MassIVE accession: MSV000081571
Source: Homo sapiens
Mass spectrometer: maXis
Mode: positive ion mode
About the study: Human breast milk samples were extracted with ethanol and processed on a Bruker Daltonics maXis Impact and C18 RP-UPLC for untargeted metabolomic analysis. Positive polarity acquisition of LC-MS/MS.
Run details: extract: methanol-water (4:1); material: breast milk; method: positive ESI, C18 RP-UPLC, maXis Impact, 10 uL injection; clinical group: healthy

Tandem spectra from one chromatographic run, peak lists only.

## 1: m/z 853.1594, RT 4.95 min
peaks = {129.1036: 18, 136.0769: 13, 138.0548: 17, 183.1493: 44, 186.0717: 13, 197.1301: 13, 198.1236: 46, 211.1425: 50, 217.1342: 30, 226.1181: 100, 226.1549: 22, 227.1188: 14, 245.1286: 16, 261.1182: 13, 282.1806: 17, 323.1754: 21, 327.1667: 14, 339.2037: 14, 340.1598: 22, 354.1751: 22, 436.2533: 17, 448.2317: 14, 453.2467: 17, 507.2242: 18, 598.2980: 13, 604.3389: 13, 624.3679: 17, 716.3546: 13}

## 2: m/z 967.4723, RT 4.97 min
peaks = {110.0709: 19, 115.0849: 18, 138.0565: 14, 168.0667: 13, 183.1485: 63, 198.1252: 19, 211.1457: 47, 217.1323: 14, 226.1182: 100, 226.1533: 17, 309.1548: 16, 323.1717: 44, 327.1655: 21, 339.2014: 16, 354.1791: 24, 366.1424: 19, 436.2563: 30, 453.2414: 15, 470.2383: 15, 507.2216: 22, 511.2888: 19, 598.3004: 22, 624.3685: 38, 625.3734: 14, 640.3803: 15, 663.3789: 15, 663.4116: 13, 697.3666: 26}

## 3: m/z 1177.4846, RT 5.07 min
peaks = {115.0862: 10, 183.1485: 28, 198.1219: 14, 211.1435: 23, 226.1186: 100, 227.1191: 11, 305.1623: 7, 309.1559: 7, 323.1695: 19, 327.1630: 11, 339.2012: 7, 341.1811: 41, 342.1842: 14, 436.2548: 24, 440.2509: 8, 453.2394: 8, 470.2372: 10, 507.2240: 9, 511.2888: 16, 533.3144: 9, 598.3015: 11, 624.3691: 13, 697.3752: 7, 887.4709: 11, 905.4890: 12, 906.4970: 8, 1059.6118: 15, 1060.6305: 7}

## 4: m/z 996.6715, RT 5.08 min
peaks = {110.0698: 24, 115.0856: 16, 169.1330: 18, 183.1480: 40, 197.1275: 17, 198.1225: 31, 211.1427: 40, 217.1341: 15, 226.1177: 100, 226.1528: 22, 233.1308: 14, 245.1278: 25, 268.1302: 12, 323.1736: 23, 325.1850: 14, 327.1674: 16, 339.2012: 19, 354.1785: 15, 436.2523: 23, 453.2420: 18, 470.2380: 14, 507.2222: 27, 511.2845: 16, 598.2968: 18, 624.3691: 19, 625.3766: 16, 640.3686: 18, 640.8796: 14}

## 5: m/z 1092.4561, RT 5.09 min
peaks = {110.0695: 13, 120.0799: 14, 136.0742: 23, 169.1346: 20, 183.1494: 32, 198.1232: 25, 211.1460: 35, 226.1187: 100, 245.1271: 11, 268.1678: 15, 282.1794: 20, 309.1554: 16, 323.1674: 12, 327.1659: 12, 340.1725: 16, 344.1988: 16, 354.1770: 16, 410.2365: 20, 436.2520: 26, 453.2414: 25, 473.2370: 12, 480.3155: 11, 511.2878: 14, 572.3264: 13, 578.3008: 16, 624.3672: 15, 816.3721: 11, 1059.6160: 11}

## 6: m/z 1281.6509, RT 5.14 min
peaks = {136.0773: 22, 183.1503: 83, 211.1443: 58, 226.1180: 100, 226.1527: 21, 245.1342: 23, 257.1219: 19, 309.1528: 23, 323.1715: 40, 324.1746: 21, 367.2349: 21, 410.2439: 33, 436.2593: 80, 437.2566: 29, 453.2423: 28, 470.2427: 35, 511.2891: 27, 512.2941: 25, 598.3014: 44, 624.3688: 24, 697.3735: 19, 834.4932: 20, 889.5121: 20, 1059.6206: 28, 1279.8051: 29, 1279.9341: 24, 1280.0145: 22, 1280.0975: 34}

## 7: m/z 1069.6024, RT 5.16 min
peaks = {183.1486: 47, 198.1251: 19, 211.1424: 40, 226.1181: 100, 226.1528: 20, 257.1251: 17, 309.1566: 15, 323.1702: 29, 325.1911: 14, 327.1670: 16, 354.1792: 19, 408.2582: 14, 436.2545: 31, 452.2901: 13, 453.2492: 16, 470.2484: 13, 511.2866: 16, 572.3283: 14, 583.8367: 15, 598.3044: 23, 624.3704: 25, 640.3757: 30, 640.8821: 14, 641.3750: 14, 697.3690: 14, 753.4435: 16, 946.5334: 14, 1059.6118: 23}

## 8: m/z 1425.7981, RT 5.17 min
peaks = {110.0712: 22, 183.1510: 32, 211.1443: 34, 226.1176: 92, 227.1211: 21, 252.1193: 17, 309.1587: 24, 323.1699: 37, 339.2076: 20, 356.1902: 20, 408.2573: 26, 436.2560: 100, 437.2672: 17, 440.2547: 26, 470.2387: 23, 493.2758: 24, 511.2852: 38, 598.3043: 36, 606.3653: 18, 624.3641: 31, 640.3823: 33, 641.3727: 16, 722.4177: 16, 1059.6292: 22, 1060.6337: 21, 1143.6312: 17, 1189.9093: 16, 1190.6759: 16}

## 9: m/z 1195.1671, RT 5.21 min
peaks = {183.1483: 45, 185.0919: 16, 198.1227: 15, 211.1435: 42, 226.1185: 100, 226.1556: 23, 257.1226: 18, 268.1298: 51, 286.1415: 37, 323.1697: 24, 327.1664: 15, 354.1766: 18, 371.2278: 20, 381.2122: 46, 388.1647: 15, 399.2237: 38, 400.2246: 16, 408.2581: 16, 426.2354: 15, 436.2529: 47, 470.2415: 20, 511.2903: 27, 598.3044: 18, 624.3710: 34, 946.5280: 15, 1059.6162: 23, 1060.6052: 21, 1143.6488: 24}

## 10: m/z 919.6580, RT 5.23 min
peaks = {101.0703: 11, 115.0855: 15, 129.0999: 11, 183.1492: 43, 198.1236: 27, 211.1437: 39, 217.1340: 11, 226.1174: 100, 226.1540: 13, 227.1194: 13, 233.1282: 12, 245.1289: 14, 268.1280: 16, 280.1669: 11, 323.1724: 35, 339.2024: 11, 354.1760: 25, 396.2226: 13, 436.2520: 24, 453.2422: 16, 470.2501: 11, 507.2208: 18, 511.2875: 16, 598.3003: 12, 624.3707: 25, 640.3770: 20, 697.3734: 13, 753.4330: 11}

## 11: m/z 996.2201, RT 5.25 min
peaks = {115.0860: 19, 169.1329: 20, 183.1493: 42, 197.1266: 13, 198.1240: 15, 205.1165: 13, 211.1422: 30, 226.1179: 100, 226.1534: 14, 227.1199: 19, 268.1285: 24, 268.1650: 18, 286.1383: 27, 323.1714: 28, 325.1871: 18, 327.1700: 13, 354.1802: 18, 371.2325: 20, 381.2159: 23, 436.2552: 26, 453.2487: 17, 511.2853: 17, 598.3098: 19, 624.3670: 27, 625.3723: 13, 663.4130: 14, 905.4796: 14, 922.4692: 13}

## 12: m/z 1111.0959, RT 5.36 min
peaks = {110.0733: 11, 169.1342: 32, 183.1475: 35, 198.1289: 12, 211.1438: 35, 226.1187: 100, 227.1167: 14, 245.1227: 13, 261.1187: 15, 268.1655: 25, 282.1860: 18, 326.1855: 13, 355.1781: 21, 408.2646: 13, 410.2369: 17, 436.2555: 25, 453.2509: 25, 471.2474: 15, 473.2332: 11, 480.3262: 11, 487.3017: 13, 572.3348: 14, 578.2943: 13, 598.3044: 12, 624.3776: 22, 663.3900: 23, 889.5601: 19, 1030.5885: 13}

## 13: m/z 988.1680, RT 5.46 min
peaks = {110.0704: 30, 115.0879: 23, 169.1350: 21, 183.1492: 60, 211.1429: 36, 226.1191: 100, 227.1189: 17, 243.1449: 18, 309.1532: 32, 323.1690: 22, 325.1888: 33, 327.1672: 18, 354.1752: 27, 388.1651: 28, 396.2222: 20, 436.2513: 18, 444.2341: 16, 453.2505: 25, 511.2853: 26, 565.3124: 17, 624.3758: 25, 640.3728: 16, 641.3867: 19, 697.3761: 21, 729.4058: 17, 762.5037: 17, 862.4612: 16, 922.4667: 23}

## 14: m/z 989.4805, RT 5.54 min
peaks = {115.0899: 25, 169.1333: 16, 183.1492: 38, 198.1213: 18, 208.1097: 18, 211.1445: 38, 215.1412: 19, 226.1202: 100, 226.1562: 34, 280.1615: 27, 323.1751: 30, 325.1854: 18, 327.1667: 18, 342.1811: 21, 367.2343: 16, 436.2544: 24, 437.2543: 16, 452.2840: 24, 507.2412: 16, 508.2328: 20, 511.2804: 32, 533.3094: 25, 572.3281: 33, 598.3022: 29, 624.3710: 31, 640.3745: 30, 697.3736: 19, 862.4795: 16}

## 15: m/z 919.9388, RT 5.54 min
peaks = {101.0734: 21, 110.0732: 26, 115.0912: 18, 129.1019: 24, 183.1493: 67, 199.1069: 17, 199.1806: 20, 211.1446: 67, 226.1193: 100, 226.1497: 22, 227.1183: 25, 245.1293: 17, 266.1245: 21, 323.1680: 22, 339.2048: 22, 355.1837: 19, 396.2285: 20, 436.2607: 43, 440.2530: 24, 444.2406: 22, 467.2417: 20, 511.2827: 29, 598.3134: 17, 606.3494: 23, 624.3787: 28, 711.4167: 18, 729.4142: 18, 878.4693: 19}

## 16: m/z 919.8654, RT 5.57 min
peaks = {110.0729: 20, 115.0842: 16, 183.1454: 51, 185.0937: 16, 197.1284: 25, 198.1266: 23, 211.1438: 35, 226.1197: 100, 226.1566: 28, 233.1275: 22, 245.1270: 18, 311.1726: 15, 323.1676: 40, 327.1687: 21, 354.1796: 29, 355.1734: 15, 396.2267: 15, 453.2443: 17, 507.2222: 24, 511.2831: 27, 513.7844: 18, 527.3206: 15, 604.3516: 20, 624.3661: 24, 640.3671: 36, 640.8751: 18, 753.4489: 17, 889.5066: 15}

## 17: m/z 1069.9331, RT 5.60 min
peaks = {169.1355: 13, 183.1487: 49, 197.1263: 13, 198.1221: 16, 211.1435: 24, 226.1198: 100, 227.1201: 19, 252.1084: 12, 272.1391: 12, 294.1764: 12, 323.1701: 16, 327.1736: 14, 339.2023: 17, 354.1751: 15, 410.2363: 12, 436.2565: 31, 437.2636: 13, 470.2466: 13, 507.2252: 13, 511.2903: 14, 533.2963: 17, 624.3733: 21, 626.3832: 15, 640.3701: 17, 753.4485: 12, 881.5288: 14, 902.9949: 12, 1059.6348: 11}

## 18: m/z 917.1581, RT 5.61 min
peaks = {110.0688: 16, 115.0848: 31, 129.1023: 29, 183.1490: 54, 198.1262: 21, 211.1419: 52, 217.1339: 30, 226.1169: 100, 226.1503: 27, 243.1482: 24, 282.1815: 24, 309.1512: 22, 323.1698: 18, 355.1818: 18, 436.2585: 24, 451.2602: 15, 452.2636: 20, 493.2852: 16, 511.2839: 17, 512.2870: 17, 598.3038: 15, 599.3091: 16, 624.3716: 17, 624.4030: 17, 640.3778: 19, 691.3526: 16, 753.4431: 19, 762.4333: 22}

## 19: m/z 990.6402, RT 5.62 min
peaks = {110.0730: 15, 183.1473: 46, 198.1240: 13, 211.1447: 25, 226.1181: 100, 227.1197: 21, 323.1767: 21, 354.1751: 26, 355.1747: 15, 410.2394: 24, 436.2538: 14, 444.2468: 15, 452.2885: 14, 453.2413: 26, 470.2439: 17, 487.2932: 13, 511.2878: 27, 533.3107: 19, 574.8373: 21, 598.2941: 28, 624.3606: 13, 631.3696: 13, 640.3595: 19, 697.3633: 14, 784.9468: 15, 785.9672: 14, 836.5205: 13, 873.5468: 22}

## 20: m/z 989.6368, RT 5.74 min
peaks = {129.1051: 21, 169.1331: 15, 183.1481: 25, 185.0919: 14, 197.1272: 30, 198.1215: 19, 211.1425: 32, 226.1194: 100, 233.1271: 19, 234.1240: 15, 309.1585: 14, 323.1706: 24, 327.1649: 18, 354.1821: 18, 408.2645: 16, 436.2592: 20, 452.2810: 17, 466.2433: 18, 470.2451: 14, 484.7961: 20, 507.2238: 15, 508.2276: 16, 511.2851: 16, 552.3161: 15, 663.4161: 15, 753.4446: 20, 850.7239: 17, 956.2931: 15}

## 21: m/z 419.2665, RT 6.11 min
peaks = {134.9394: 2, 151.0246: 2, 195.0328: 3, 197.0130: 3, 211.0995: 10, 229.1099: 15, 247.1227: 62, 248.1207: 5, 253.1916: 2, 265.0995: 3, 265.1321: 100, 266.1404: 5, 267.1392: 4, 283.1400: 13, 288.1510: 2, 315.0832: 2, 377.0770: 2, 401.2548: 2, 419.2630: 2}

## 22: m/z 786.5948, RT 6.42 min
peaks = {143.9752: 6, 145.0494: 4, 179.9982: 5, 184.0739: 100, 185.0777: 9, 217.1352: 5, 238.9430: 4, 250.0495: 5, 320.9519: 9, 328.0723: 5, 360.9102: 4, 394.9631: 5, 420.0753: 5, 431.1603: 4, 438.9227: 5, 542.3134: 12, 543.3374: 6, 557.6188: 6, 603.5333: 27, 604.5300: 6, 607.0419: 4, 652.9798: 4, 664.6677: 4, 694.1096: 5, 701.2322: 4, 783.1099: 4}

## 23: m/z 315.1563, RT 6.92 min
peaks = {105.0363: 6, 133.0998: 3, 134.9950: 3, 149.0601: 9, 153.0214: 3, 161.1340: 3, 163.0414: 4, 170.9906: 4, 187.0036: 5, 189.9872: 3, 193.0282: 3, 201.0373: 4, 208.0707: 3, 219.1732: 5, 227.0136: 5, 231.1089: 3, 239.1310: 29, 247.1419: 3, 255.1096: 6, 257.1421: 36, 271.0961: 6, 275.1519: 100, 276.1552: 15, 291.1339: 5, 293.1648: 45, 294.1730: 6, 295.9137: 3, 309.1351: 6}

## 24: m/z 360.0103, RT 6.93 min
peaks = {99.0474: 6, 105.0348: 7, 136.9869: 4, 163.0752: 5, 239.1342: 17, 245.1488: 6, 257.1411: 41, 262.9474: 4, 267.0136: 6, 275.1534: 100, 276.1577: 21, 293.1629: 38, 316.1816: 6, 319.2288: 6, 335.1954: 10}

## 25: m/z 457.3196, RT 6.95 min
peaks = {239.1318: 11, 257.1422: 19, 258.1436: 3, 275.1532: 100, 276.1556: 15, 277.1863: 7, 293.1632: 43, 294.1646: 7, 311.1749: 6}

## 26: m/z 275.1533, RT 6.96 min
peaks = {106.0631: 1, 112.9919: 2, 123.1010: 2, 125.0817: 2, 145.0129: 1, 163.0267: 1, 165.0425: 2, 175.0653: 1, 183.0278: 2, 186.0890: 1, 189.1248: 1, 199.1143: 1, 203.0975: 1, 212.0275: 1, 215.0199: 1, 217.1517: 1, 218.0215: 2, 232.1682: 2, 239.1300: 20, 240.1367: 4, 243.1218: 1, 255.1210: 2, 257.1411: 34, 258.1458: 7, 273.1700: 1, 275.1535: 100}

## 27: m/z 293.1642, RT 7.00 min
peaks = {112.9894: 4, 139.0289: 3, 179.1286: 4, 189.1217: 3, 207.8734: 4, 221.1489: 5, 239.1321: 39, 240.1330: 4, 241.1266: 3, 243.0167: 3, 252.1530: 3, 256.1068: 3, 257.1421: 39, 258.1389: 4, 275.1510: 100, 276.1558: 19, 277.1930: 3, 282.0872: 4, 293.1635: 56}

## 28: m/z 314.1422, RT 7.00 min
peaks = {105.0349: 12, 134.9694: 5, 145.0153: 7, 147.1142: 5, 149.0599: 17, 151.9779: 5, 170.0175: 6, 173.0235: 6, 174.9953: 5, 184.9825: 6, 190.1023: 5, 191.0547: 5, 192.1039: 5, 199.0886: 6, 207.0853: 10, 222.0671: 6, 239.1377: 8, 254.2076: 5, 257.1393: 28, 275.1535: 100, 276.1588: 10, 291.0951: 6, 291.1315: 6, 293.1654: 38, 294.1662: 5, 295.1874: 6, 311.1404: 5, 311.1772: 6}

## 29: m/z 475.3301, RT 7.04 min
peaks = {95.0843: 8, 121.0607: 6, 140.9985: 6, 153.0593: 7, 154.9403: 5, 180.9762: 7, 183.9219: 6, 204.9810: 6, 208.9491: 6, 209.0187: 5, 209.9957: 6, 220.9871: 6, 225.9520: 6, 236.1618: 6, 239.1348: 8, 244.8569: 5, 251.0720: 6, 257.1449: 35, 275.1552: 100, 276.1549: 23, 277.1561: 8, 285.9915: 6, 293.1639: 50, 294.1636: 6, 359.2619: 6, 375.1352: 6, 417.2182: 7, 439.3134: 9}

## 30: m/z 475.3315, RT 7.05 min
peaks = {136.9300: 4, 174.9962: 5, 185.0133: 5, 192.1058: 4, 193.0533: 4, 239.1312: 22, 240.0985: 5, 245.1451: 5, 257.1455: 18, 275.1530: 100, 276.1517: 4, 276.2212: 5, 279.0373: 6, 291.1191: 4, 293.1636: 47, 294.1593: 4, 311.1756: 5, 314.1046: 4, 315.0449: 6, 327.0360: 4, 339.2082: 4, 363.1587: 4, 377.0710: 4, 419.0196: 4, 437.1946: 5, 455.2220: 5, 473.1850: 5, 473.3489: 5}

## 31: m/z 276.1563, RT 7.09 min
peaks = {119.0116: 12, 149.0203: 22, 179.0645: 8, 189.0446: 15, 194.9130: 11, 201.0516: 15, 208.9762: 10, 228.9776: 10, 235.0734: 10, 239.1316: 43, 243.1307: 9, 257.1442: 100, 274.2425: 11, 274.2778: 9}

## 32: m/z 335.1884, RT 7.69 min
peaks = {140.9873: 8, 147.0014: 11, 151.0017: 7, 153.9903: 9, 154.9980: 8, 157.0150: 13, 159.0121: 8, 161.0328: 6, 163.0276: 7, 167.0011: 11, 167.0256: 7, 168.9938: 14, 169.0143: 14, 171.0323: 7, 174.9893: 23, 184.9868: 7, 185.0128: 14, 189.0155: 9, 189.0402: 10, 191.0033: 7, 194.9937: 7, 215.0194: 7, 270.0520: 8, 283.1166: 7, 317.1810: 100, 318.1801: 31, 333.1602: 11, 335.1889: 90}

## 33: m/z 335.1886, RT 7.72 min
peaks = {131.0034: 9, 140.9823: 13, 149.0574: 14, 150.0655: 24, 151.0646: 13, 158.0121: 11, 164.9999: 10, 165.0211: 14, 166.9960: 21, 170.0055: 9, 170.9929: 12, 180.9758: 11, 183.0288: 8, 185.0125: 13, 189.0021: 23, 201.0030: 11, 203.0187: 9, 203.0497: 10, 225.0454: 12, 227.0252: 13, 237.0577: 12, 242.0646: 11, 297.1324: 10, 317.1794: 73, 318.1792: 14, 324.0224: 9, 333.1567: 11, 335.1901: 100}

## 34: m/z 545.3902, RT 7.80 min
peaks = {155.0152: 6, 169.0030: 4, 181.0311: 6, 184.0847: 6, 191.0222: 5, 224.2760: 5, 228.9713: 5, 302.9894: 5, 317.1811: 48, 318.1825: 11, 319.1914: 8, 327.9489: 5, 332.9800: 5, 335.1900: 100, 335.4123: 5, 336.1887: 14, 337.1141: 5, 337.2119: 5, 355.2264: 5, 365.1037: 7, 379.1379: 5, 419.1632: 5, 426.5215: 5, 445.1648: 5, 528.4693: 7}

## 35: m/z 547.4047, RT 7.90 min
peaks = {151.9791: 4, 172.9882: 4, 189.1653: 4, 203.0139: 4, 214.9413: 4, 216.1899: 4, 232.9336: 4, 243.0344: 4, 246.9790: 4, 263.0645: 4, 263.1819: 4, 264.2784: 5, 293.1788: 33, 293.2813: 6, 294.1815: 6, 301.1358: 4, 311.1899: 100, 311.2755: 4, 312.1924: 23, 329.2034: 81, 330.2090: 10, 331.2104: 5, 337.1084: 4, 360.8847: 4, 368.2480: 4, 435.2588: 4, 529.4854: 4, 545.3616: 5}

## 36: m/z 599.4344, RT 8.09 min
peaks = {319.1937: 21, 321.2266: 3, 337.2055: 100, 338.2099: 12, 339.2145: 3, 355.2153: 18, 356.2173: 5}

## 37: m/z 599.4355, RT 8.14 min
peaks = {249.9999: 2, 303.2198: 2, 319.2010: 21, 320.2000: 6, 321.2029: 2, 323.1940: 2, 337.2042: 100, 338.2110: 14, 355.2167: 24, 356.2117: 4}

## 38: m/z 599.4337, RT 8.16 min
peaks = {184.0730: 3, 319.1952: 34, 320.1964: 5, 321.2172: 3, 322.2331: 3, 337.2060: 100, 337.2680: 2, 338.2064: 23, 339.2116: 6, 355.2186: 18, 356.2240: 5}

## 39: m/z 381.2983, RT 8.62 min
peaks = {132.9930: 17, 140.9895: 13, 142.9993: 21, 144.9896: 15, 147.0078: 11, 149.0126: 42, 152.9826: 15, 153.0220: 17, 155.0174: 13, 156.9798: 17, 161.0074: 18, 163.0081: 12, 167.0378: 33, 169.0128: 14, 170.9942: 35, 174.9888: 65, 176.9873: 11, 181.0563: 19, 183.0396: 11, 185.0106: 51, 187.0058: 18, 189.0051: 100, 191.0028: 18, 195.0651: 25, 199.0043: 17, 199.0263: 28, 203.0210: 20, 239.0614: 12}

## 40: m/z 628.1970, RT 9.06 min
peaks = {167.0557: 9, 223.0658: 53, 224.0630: 13, 225.0434: 30, 226.0466: 7, 227.0307: 6, 267.0005: 13, 281.0546: 15, 282.0510: 7, 285.0097: 47, 286.0070: 8, 287.0079: 7, 297.0951: 6, 299.0633: 50, 300.0636: 14, 303.0217: 14, 341.0215: 12, 342.0160: 8, 355.0706: 100, 356.0726: 52, 357.0674: 12, 359.0286: 50, 360.0317: 15, 361.0252: 8, 371.1049: 19, 372.1054: 15, 373.0904: 6, 429.0887: 6}

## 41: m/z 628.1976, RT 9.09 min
peaks = {167.0547: 10, 223.0652: 52, 224.0651: 21, 225.0450: 34, 267.0060: 22, 268.9837: 10, 281.0520: 15, 282.0600: 8, 283.0541: 8, 285.0088: 47, 286.0134: 18, 297.0802: 17, 299.0639: 66, 300.0658: 17, 301.0652: 15, 303.0163: 14, 342.0149: 7, 343.0168: 8, 355.0724: 100, 356.0720: 40, 357.0704: 12, 359.0318: 22, 360.0356: 13, 371.1027: 21, 372.1099: 12, 373.0807: 16, 375.0814: 12, 429.0891: 13}

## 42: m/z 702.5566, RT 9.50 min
peaks = {108.0838: 5, 126.0036: 5, 165.0913: 6, 167.0349: 4, 184.0743: 100, 185.0739: 7, 223.0567: 5, 250.2502: 7, 264.2675: 4, 281.2617: 6, 287.3105: 4, 300.0703: 7, 337.2781: 4, 339.2889: 14, 356.0757: 5, 359.0252: 4, 365.1056: 12, 372.1248: 4, 373.0886: 7, 391.0301: 4, 420.2888: 4, 504.4914: 4, 646.4353: 4, 698.4379: 4, 698.9483: 8, 699.2624: 5, 699.4489: 5, 699.9570: 5}

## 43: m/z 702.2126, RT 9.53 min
peaks = {149.0496: 5, 167.0557: 10, 184.0751: 34, 223.0635: 49, 224.0679: 9, 225.0431: 19, 227.0460: 7, 266.9997: 12, 281.0494: 11, 285.0087: 23, 286.0080: 8, 298.0807: 6, 299.0641: 53, 300.0637: 11, 301.0594: 7, 303.0169: 6, 341.0172: 15, 355.0726: 100, 356.0705: 38, 357.0687: 13, 359.0296: 52, 360.0323: 15, 361.0279: 11, 371.1017: 23, 372.1015: 9, 373.0881: 12, 429.0902: 30, 430.0917: 9}

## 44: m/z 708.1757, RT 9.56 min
peaks = {83.0840: 14, 176.1515: 13, 184.0723: 71, 224.0631: 12, 226.0621: 13, 268.0147: 16, 286.0168: 15, 299.0605: 26, 300.0677: 45, 301.0598: 13, 302.0746: 18, 305.0182: 24, 305.2693: 13, 342.0193: 25, 343.0277: 17, 355.0789: 27, 357.0675: 16, 358.0676: 27, 359.0302: 25, 360.0230: 13, 361.0572: 16, 362.0325: 16, 365.1047: 13, 372.1181: 15, 374.1100: 14, 409.3327: 12, 412.3528: 15, 708.1726: 100}

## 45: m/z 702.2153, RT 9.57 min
peaks = {167.0551: 9, 184.0743: 70, 223.0645: 45, 224.0667: 8, 225.0427: 18, 225.0614: 15, 266.9993: 8, 281.0527: 17, 285.0124: 33, 287.0115: 9, 297.0844: 11, 299.0619: 56, 300.0673: 21, 301.0579: 8, 303.0237: 20, 339.2899: 9, 341.0157: 18, 355.0719: 100, 356.0733: 29, 357.0687: 20, 359.0300: 60, 360.0336: 17, 361.0353: 10, 371.1001: 18, 373.0817: 12, 429.0891: 19, 430.1014: 9, 445.1186: 11}

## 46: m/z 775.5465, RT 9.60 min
peaks = {99.0799: 11, 117.0896: 9, 124.9991: 9, 135.1086: 7, 175.1314: 8, 184.0727: 100, 233.1737: 11, 357.1558: 8, 373.0767: 8, 387.2939: 19, 389.2510: 18, 390.2618: 11, 429.0954: 9, 445.2712: 9, 447.2937: 14, 448.2931: 9, 485.3060: 7, 505.3128: 12, 563.3693: 8, 563.3855: 12, 621.4225: 25, 631.5634: 25, 632.5710: 23, 633.5826: 18, 677.4477: 13, 679.4500: 14, 737.4965: 14, 738.4884: 7}

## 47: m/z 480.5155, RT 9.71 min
peaks = {145.9897: 4, 158.1554: 5, 174.9841: 6, 215.9507: 4, 219.8835: 6, 222.0817: 5, 223.0587: 5, 228.2292: 10, 256.2654: 10, 264.2683: 29, 282.2828: 5, 309.1259: 5, 311.1117: 6, 337.0739: 4, 340.2897: 8, 478.2791: 8, 480.5185: 100}

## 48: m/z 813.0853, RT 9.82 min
peaks = {115.0743: 16, 117.0901: 25, 175.1399: 16, 184.0761: 100, 185.0783: 9, 215.1606: 10, 233.1759: 10, 262.1968: 7, 292.2196: 13, 313.1971: 9, 356.6674: 8, 389.2541: 15, 447.2973: 28, 479.4708: 10, 483.3415: 8, 503.3198: 8, 505.3341: 31, 506.3375: 10, 563.3753: 45, 564.3731: 7, 619.4070: 9, 621.4116: 15, 631.5792: 9, 679.4615: 8, 735.4917: 7, 737.5208: 18, 795.5449: 7, 796.5504: 9}

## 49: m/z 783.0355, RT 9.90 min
peaks = {87.0470: 6, 115.0761: 4, 124.9985: 4, 145.0856: 4, 157.1239: 5, 159.1345: 5, 175.1323: 7, 184.0736: 100, 190.9022: 4, 233.1774: 7, 261.1682: 4, 293.7158: 5, 307.2998: 4, 417.2493: 17, 418.2436: 6, 453.2982: 5, 473.2591: 4, 475.2871: 15, 533.3335: 9, 535.3630: 5, 573.3626: 5, 591.3647: 16, 649.4073: 12, 689.4472: 5, 707.4584: 5, 708.4613: 4, 747.4792: 4, 765.4935: 10}

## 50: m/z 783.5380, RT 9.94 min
peaks = {117.0915: 16, 117.1119: 6, 139.0703: 5, 157.1237: 7, 175.1329: 19, 184.0744: 100, 216.1653: 5, 224.0641: 5, 227.0447: 5, 355.0706: 5, 359.0892: 5, 390.3065: 5, 417.2475: 9, 418.2432: 11, 432.0779: 5, 475.2928: 10, 524.3741: 5, 533.3398: 6, 589.3565: 5, 592.3662: 8, 649.4075: 12, 650.4161: 8, 705.3904: 5, 707.4642: 6, 708.4595: 5, 758.5351: 5, 765.5049: 9, 781.1920: 12}

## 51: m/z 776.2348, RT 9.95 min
peaks = {149.0466: 6, 167.0570: 13, 223.0651: 33, 224.0595: 8, 225.0431: 18, 267.0002: 12, 268.9784: 7, 281.0543: 23, 283.0507: 7, 285.0089: 28, 297.0814: 8, 299.0625: 70, 301.0569: 7, 303.0196: 9, 341.0187: 17, 343.0121: 7, 355.0721: 100, 356.0735: 37, 357.0723: 22, 359.0287: 57, 360.0288: 11, 361.0275: 13, 371.1042: 32, 372.1038: 7, 373.0821: 14, 429.0910: 21, 430.0901: 10, 445.1217: 8}
